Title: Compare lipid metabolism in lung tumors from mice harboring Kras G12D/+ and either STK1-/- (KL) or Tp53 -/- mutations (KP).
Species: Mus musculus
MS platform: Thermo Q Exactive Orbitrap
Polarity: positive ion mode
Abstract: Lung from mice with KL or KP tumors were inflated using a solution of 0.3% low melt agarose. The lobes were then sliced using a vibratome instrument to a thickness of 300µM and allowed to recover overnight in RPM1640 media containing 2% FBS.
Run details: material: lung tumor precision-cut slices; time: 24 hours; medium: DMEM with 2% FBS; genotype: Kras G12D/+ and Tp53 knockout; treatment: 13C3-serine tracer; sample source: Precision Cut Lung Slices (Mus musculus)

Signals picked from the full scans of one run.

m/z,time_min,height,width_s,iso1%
1446.129,12.61,2.6e6,5,94
575.540,12.61,2.6e6,5,43
1426.064,12.61,1.7e6,7,77
906.791,12.61,1.3e6,6,72
788.543,12.61,1.3e6,10,-
903.811,12.61,1.2e6,5,-
597.487,12.61,1.0e6,10,-
1378.064,12.61,9.1e5,5,-
894.754,12.61,7.3e5,9,-
632.525,12.62,7.4e6,6,-
797.652,12.62,6.4e6,5,52
615.498,12.62,1.7e6,5,-
552.635,12.62,1.7e6,10,-
802.574,12.62,1.3e6,4,-
953.827,12.62,9.5e5,18,-
540.503,12.63,5.6e6,4,31
1448.140,12.63,3.4e6,5,94
1438.113,12.63,1.2e6,6,-
862.822,12.63,1.1e6,9,-
717.562,12.63,1.1e6,6,-
1313.867,12.63,1.1e6,5,-
840.574,12.63,1.0e6,5,49
828.641,12.63,9.0e5,5,-
692.523,12.63,8.9e5,4,-
928.796,12.63,8.3e5,9,-
902.789,12.63,8.2e5,4,-
1608.292,12.63,7.6e5,5,-
690.580,12.63,7.5e5,4,-
573.487,12.64,5.9e6,7,-
1467.190,12.64,2.3e6,6,-
853.777,12.64,2.1e6,13,73
857.791,12.64,2.1e6,12,81
1499.163,12.64,1.4e6,9,-
1497.148,12.64,1.3e6,7,-
551.503,12.64,9.7e5,14,-
1606.282,12.64,8.6e5,7,-
781.593,12.64,8.2e5,5,-
854.719,12.64,7.8e5,6,-
756.634,12.65,5.6e6,6,39
814.773,12.65,2.5e6,14,-
1473.105,12.65,2.0e6,8,88
864.638,12.65,1.7e6,9,-
1490.188,12.65,1.7e6,6,92
1564.164,12.65,1.6e6,4,-
893.832,12.65,1.2e6,15,-
1541.208,12.65,1.2e6,5,119
809.742,12.65,1.1e6,12,-
1364.990,12.65,1.1e6,3,-
848.616,12.65,2.0e6,6,-
689.514,12.65,1.7e6,5,51
738.624,12.65,1.4e6,7,35
836.671,12.65,9.4e5,7,-
1544.108,12.65,8.3e5,10,-
808.621,12.65,7.1e5,7,-
563.540,12.66,2.9e6,6,45
859.798,12.66,1.6e6,15,74
607.391,12.66,1.4e6,6,-
591.498,12.66,1.3e6,13,-
912.647,12.66,1.1e6,6,-
531.462,12.66,7.8e5,7,-
981.867,12.66,7.4e5,3,-
1478.094,12.67,3.5e6,5,97
1108.772,12.67,1.3e6,7,104
1458.119,12.67,1.2e6,10,83
846.636,12.67,1.1e6,7,81
1599.213,12.67,8.4e5,9,-
1510.121,12.67,8.4e5,9,124
630.553,12.67,7.6e5,4,-
863.635,12.68,4.8e6,9,-
1342.927,12.68,3.7e6,4,99
574.491,12.68,2.4e6,7,-
835.668,12.68,1.9e6,6,-
1546.120,12.68,1.8e6,5,87
685.435,12.68,1.4e6,5,-
1500.169,12.68,1.3e6,6,-
577.519,12.68,8.8e5,12,-
1494.211,12.68,8.6e5,3,-
723.511,12.68,8.5e5,6,-
1545.111,12.68,8.0e5,4,-
1609.234,12.68,7.5e5,5,-
1524.132,12.68,7.4e5,4,-
1552.111,12.69,2.0e6,4,92
849.619,12.69,1.4e6,7,-
1475.120,12.69,1.2e6,5,-
1589.172,12.69,1.2e6,5,71
629.550,12.69,1.1e6,6,-
1585.228,12.69,1.1e6,4,64
1325.866,12.69,9.8e5,8,-
1543.964,12.69,9.6e5,4,-
608.394,12.69,8.9e5,4,-
731.606,12.69,7.5e5,15,-
1367.002,12.69,7.1e5,4,-
814.557,12.69,7.0e5,6,-
798.540,12.70,3.0e6,5,73
811.748,12.70,2.0e6,16,-
929.800,12.70,9.8e5,16,-
950.798,12.71,5.6e6,18,-
935.819,12.71,1.1e6,12,-
1580.200,12.71,1.1e6,5,93
687.495,12.71,9.0e5,4,-
613.555,12.71,8.4e5,5,-
781.618,12.71,8.3e5,6,-
824.616,12.72,6.9e6,7,50
665.513,12.72,4.0e6,5,55
1508.198,12.72,3.9e6,6,109
1464.136,12.72,2.4e6,5,77
647.503,12.72,1.7e6,6,45
1548.192,12.72,1.6e6,8,94
624.236,12.72,9.8e5,3,-
1482.182,12.72,2.9e6,6,71
1538.152,12.73,4.0e6,5,105
1496.162,12.73,3.5e6,6,85
735.608,12.73,2.8e6,6,-
1574.210,12.73,2.8e6,5,102
1134.787,12.73,2.2e6,4,54
703.573,12.73,1.9e6,11,-
1565.170,12.73,1.4e6,13,-
524.540,12.73,9.6e5,6,-
801.619,12.74,6.3e6,9,-
1528.111,12.74,3.3e6,5,95
1487.124,12.74,1.9e6,6,-
1522.117,12.74,1.7e6,5,69
1572.186,12.74,1.2e6,8,80
822.658,12.74,1.2e6,6,75
579.534,12.74,7.7e5,7,-
936.750,12.74,7.7e5,9,-
1556.200,12.75,5.5e6,5,89
1531.127,12.75,2.8e6,5,-
774.540,12.76,6.8e6,6,49
788.662,12.76,2.0e6,3,-
1534.214,12.76,1.8e6,6,58
687.628,12.76,1.2e6,5,-
816.587,12.76,1.2e6,6,48
1470.129,12.76,9.9e5,8,-
1562.211,12.76,9.7e5,4,-
1529.169,12.76,8.0e5,6,-
802.622,12.77,2.3e6,4,-
800.557,12.77,2.3e6,3,-
1582.215,12.77,1.6e6,13,96
802.574,12.77,1.5e6,6,66
690.543,12.77,1.3e6,15,-
1590.182,12.77,1.0e6,3,-
812.751,12.77,1.0e6,16,-
858.754,12.77,8.2e5,9,-
793.702,12.77,7.7e5,7,-
863.826,12.77,7.6e5,13,-
876.668,12.77,7.5e5,3,-
1547.247,12.77,7.4e5,7,-
1530.123,12.78,3.5e6,5,-
611.540,12.78,2.6e6,6,52
1490.151,12.78,2.4e6,6,77
870.622,12.78,1.6e6,17,-
1538.203,12.78,9.0e5,7,-
882.754,12.79,2.2e6,22,58
1482.121,12.79,1.8e6,6,-
563.464,12.79,1.7e6,4,-
1600.225,12.79,1.6e6,8,111
663.495,12.79,9.5e5,4,-
1494.184,12.79,9.2e5,4,112
599.610,12.79,6.9e6,5,40
641.514,12.79,5.8e6,5,42
541.482,12.79,2.7e6,5,-
623.503,12.79,2.4e6,6,50
791.613,12.79,2.2e6,2,-
1548.174,12.79,1.0e6,4,-
801.559,12.79,8.6e5,7,-
861.764,12.79,7.2e5,8,-
1591.185,12.79,7.0e5,8,-
581.599,12.80,8.3e6,5,39
716.595,12.80,1.3e6,6,-
596.525,12.80,1.1e6,5,-
564.467,12.80,1.0e6,3,-
1548.248,12.80,7.9e5,8,-
930.804,12.80,7.7e5,6,-
817.700,12.80,7.5e5,4,-
925.726,12.81,1.9e6,17,-
1518.174,12.81,1.4e6,13,-
561.487,12.81,7.3e5,4,-
782.650,12.82,1.7e6,6,56
1483.127,12.82,1.1e6,7,68
931.806,12.82,9.0e5,8,-
587.540,12.82,9.0e5,7,-
1602.236,12.82,8.0e5,20,-
1498.121,12.83,3.7e6,5,122
807.634,12.83,1.3e6,5,-
1508.130,12.83,1.1e6,8,-
736.612,12.83,7.9e5,13,-
617.514,12.84,6.4e6,5,49
1550.210,12.84,5.7e6,7,104
1541.170,12.84,4.1e6,7,108
1522.173,12.84,1.7e6,17,114
1475.124,12.84,1.2e6,5,91
605.525,12.84,1.1e6,10,49
639.496,12.84,7.3e5,5,-
599.503,12.85,5.7e6,6,40
1560.230,12.85,3.4e6,6,59
1584.233,12.85,2.9e6,5,107
1506.183,12.85,2.3e6,6,77
886.767,12.85,1.7e6,18,-
613.555,12.85,1.6e6,6,55
1566.182,12.85,1.6e6,6,64
1598.208,12.85,7.2e5,7,-
605.550,12.86,8.0e6,7,49
734.605,12.86,5.8e6,8,43
697.365,12.86,3.0e6,5,33
1524.134,12.86,1.8e6,5,82
1519.183,12.86,1.3e6,3,-
1564.224,12.86,1.2e6,8,-
850.630,12.86,9.4e5,18,-
1492.130,12.86,7.1e6,4,85
846.600,12.86,8.2e5,8,-
1567.240,12.86,8.2e5,12,-
1534.177,12.87,7.4e6,5,92
592.566,12.87,3.4e6,5,27
708.556,12.87,3.3e6,9,-
574.555,12.87,3.0e6,5,43
1573.261,12.88,2.6e6,7,-
1584.189,12.88,1.9e6,6,87
1495.141,12.88,1.5e6,5,-
1542.144,12.88,1.5e6,6,116
1584.287,12.88,1.1e6,3,-
1611.250,12.88,1.0e6,4,-
860.613,12.88,9.6e5,20,-
826.572,12.88,9.1e5,7,-
1554.224,12.88,8.7e5,4,-
646.613,12.88,7.6e5,5,-
790.654,12.89,3.6e6,5,58
1626.241,12.89,2.7e6,6,100
758.649,12.89,1.2e6,5,61
1550.149,12.89,1.0e6,4,100
1557.231,12.90,5.8e6,6,108
1565.233,12.90,1.9e6,8,86
1563.220,12.90,1.1e6,11,-
607.556,12.90,9.1e5,5,-
1589.235,12.90,7.6e5,6,111
769.621,12.91,6.5e6,7,45
766.610,12.91,6.0e6,7,55
1574.265,12.91,2.0e6,7,51
758.605,12.91,2.0e6,10,55
1544.151,12.91,1.0e6,6,-
1583.285,12.91,8.3e5,4,-
716.558,12.92,7.0e6,6,40
802.677,12.92,4.0e6,5,-
770.558,12.92,1.1e6,7,-
1529.235,12.92,9.5e5,5,82
1622.329,12.93,7.3e6,5,89
709.559,12.93,1.8e6,5,-
1607.243,12.93,1.7e6,6,134
1649.293,12.93,1.6e6,7,121
655.566,12.93,1.4e6,7,40
628.602,12.93,1.0e6,15,-
724.563,12.93,8.5e5,5,65
1603.292,12.93,8.2e5,5,-
818.566,12.93,1.4e6,4,-
1545.231,12.93,1.2e6,6,82
531.462,12.93,7.3e5,15,-
1339.882,12.94,5.2e6,8,71
946.718,12.94,2.9e6,6,-
803.680,12.94,2.0e6,5,-
805.680,12.94,1.8e6,7,59
1137.806,12.94,7.4e5,7,-
938.662,12.94,7.3e5,8,-
551.494,12.95,4.9e6,6,-
1356.910,12.95,7.5e5,5,90
538.519,12.95,7.4e5,7,-
766.574,12.96,4.9e6,15,-
570.573,12.96,4.7e6,5,29
885.763,12.96,2.8e6,19,-
849.626,12.96,9.3e5,5,-
791.578,12.96,7.6e5,9,-
567.498,12.97,3.6e6,7,41
813.621,12.97,2.9e6,6,-
820.584,12.97,1.9e6,5,-
947.721,12.97,1.8e6,6,37
785.588,12.97,1.4e6,8,-
1136.803,12.97,1.2e6,7,-
1341.889,12.98,1.9e6,8,38
552.497,12.98,1.5e6,7,-
1075.840,12.98,9.5e5,6,63
861.617,12.98,7.5e5,10,-
834.704,12.98,7.4e5,5,-
1361.864,12.99,7.4e5,7,66
972.734,13.00,6.2e6,6,57
600.571,13.00,4.5e6,5,36
618.581,13.00,4.3e6,6,39
757.707,13.00,3.0e6,8,45
854.719,13.00,2.0e6,12,-
790.575,13.00,1.7e6,6,-
954.723,13.00,8.0e5,4,-
821.587,13.00,7.9e5,6,-
742.611,13.00,7.7e5,8,-
760.621,13.00,2.9e6,9,59
851.710,13.00,2.5e6,14,-
589.480,13.00,2.2e6,7,46
696.613,13.00,1.4e6,5,-
623.503,13.01,6.1e6,5,49
862.631,13.01,4.7e6,7,57
663.495,13.01,4.6e6,5,46
833.701,13.01,3.9e6,7,-
666.639,13.01,2.1e6,7,52
1024.814,13.01,1.9e6,16,54
836.542,13.01,1.3e6,27,-
612.592,13.01,1.1e6,8,-
867.683,13.01,8.4e5,9,-
1625.293,13.01,7.9e5,9,-
616.529,13.02,5.0e6,5,46
826.631,13.02,1.8e6,6,53
806.569,13.02,1.7e6,18,-
810.636,13.02,1.1e6,5,-
870.693,13.02,7.7e5,10,65
764.522,13.02,7.1e5,15,-
811.606,13.03,3.8e6,11,-
808.739,13.03,2.6e6,13,-
1020.800,13.03,2.0e6,14,-
562.555,13.03,1.8e6,4,-
703.574,13.03,1.8e6,21,39
852.713,13.03,1.6e6,13,38
809.652,13.03,1.5e6,4,38
743.578,13.03,1.2e6,6,-
847.604,13.03,1.2e6,3,-
1022.808,13.03,1.1e6,11,-
860.801,13.03,1.0e6,7,-
931.806,13.03,9.2e5,8,-
911.780,13.03,8.0e5,32,-
906.754,13.03,7.3e5,14,-
818.589,13.03,7.2e5,22,-
935.819,13.03,7.1e5,19,-
914.664,13.04,4.1e6,6,64
707.541,13.04,2.1e6,15,-
580.566,13.04,1.1e6,5,-
954.793,13.04,7.5e5,15,-
888.647,13.05,3.1e6,6,-
872.637,13.05,2.6e6,25,-
791.562,13.06,4.4e6,28,-
836.614,13.06,3.9e6,8,50
811.748,13.06,2.7e6,8,-
846.600,13.06,1.5e6,7,-
804.625,13.06,1.1e6,12,73
963.795,13.06,8.9e5,16,-
603.535,13.06,7.2e5,22,-
1023.811,13.06,2.7e6,13,-
813.547,13.06,1.6e6,23,-
928.798,13.06,9.1e5,20,-
839.690,13.07,3.5e6,9,-
1021.804,13.07,1.9e6,11,-
793.701,13.07,1.4e6,17,-
602.513,13.07,1.4e6,13,-
758.221,13.08,6.9e6,5,68
944.709,13.08,3.3e6,17,-
889.651,13.08,2.4e6,7,-
824.608,13.08,1.8e6,8,-
809.743,13.08,1.7e6,8,-
965.801,13.08,1.5e6,14,-
855.723,13.08,1.3e6,13,-
943.704,13.08,7.6e5,16,-
808.621,13.08,7.4e5,4,-
848.652,13.09,3.2e6,8,-
619.520,13.09,2.6e6,5,-
637.550,13.09,2.3e6,5,-
640.602,13.09,2.0e6,10,62
742.574,13.09,1.7e6,11,-
867.717,13.09,9.4e5,19,-
820.738,13.09,8.8e5,26,67
892.668,13.09,8.6e5,8,-
756.591,13.10,4.9e6,7,-
804.590,13.10,3.8e6,7,-
847.624,13.10,2.4e6,23,-
978.750,13.10,1.6e6,17,75
1030.879,13.10,1.2e6,18,-
531.462,13.10,7.9e5,19,-
942.702,13.11,1.8e6,14,-
878.684,13.11,1.2e6,7,-
962.791,13.11,1.1e6,15,-
655.469,13.11,7.6e5,5,-
639.495,13.12,6.1e6,6,49
873.640,13.12,1.8e6,24,-
975.740,13.12,1.5e6,12,98
878.719,13.12,1.2e6,11,-
953.790,13.12,1.1e6,16,-
966.805,13.12,8.1e5,12,-
762.219,13.12,7.8e5,4,-
650.635,13.12,7.3e5,4,-
796.665,13.12,7.2e5,9,-
790.559,13.13,7.4e6,54,-
810.682,13.13,4.5e6,6,-
798.601,13.13,4.4e6,8,-
757.594,13.13,2.5e6,8,28
945.712,13.13,2.1e6,13,-
689.644,13.13,1.8e6,6,58
849.656,13.13,1.5e6,10,-
694.598,13.13,1.2e6,9,50
839.553,13.13,8.5e5,14,-
647.607,13.13,8.3e5,7,-
629.596,13.13,7.2e5,4,-
941.698,13.13,3.0e6,13,-
980.864,13.13,2.7e6,21,77
572.525,13.13,2.5e6,5,-
780.625,13.13,2.3e6,6,37
770.650,13.13,8.6e5,6,-
592.530,13.13,8.3e5,5,-
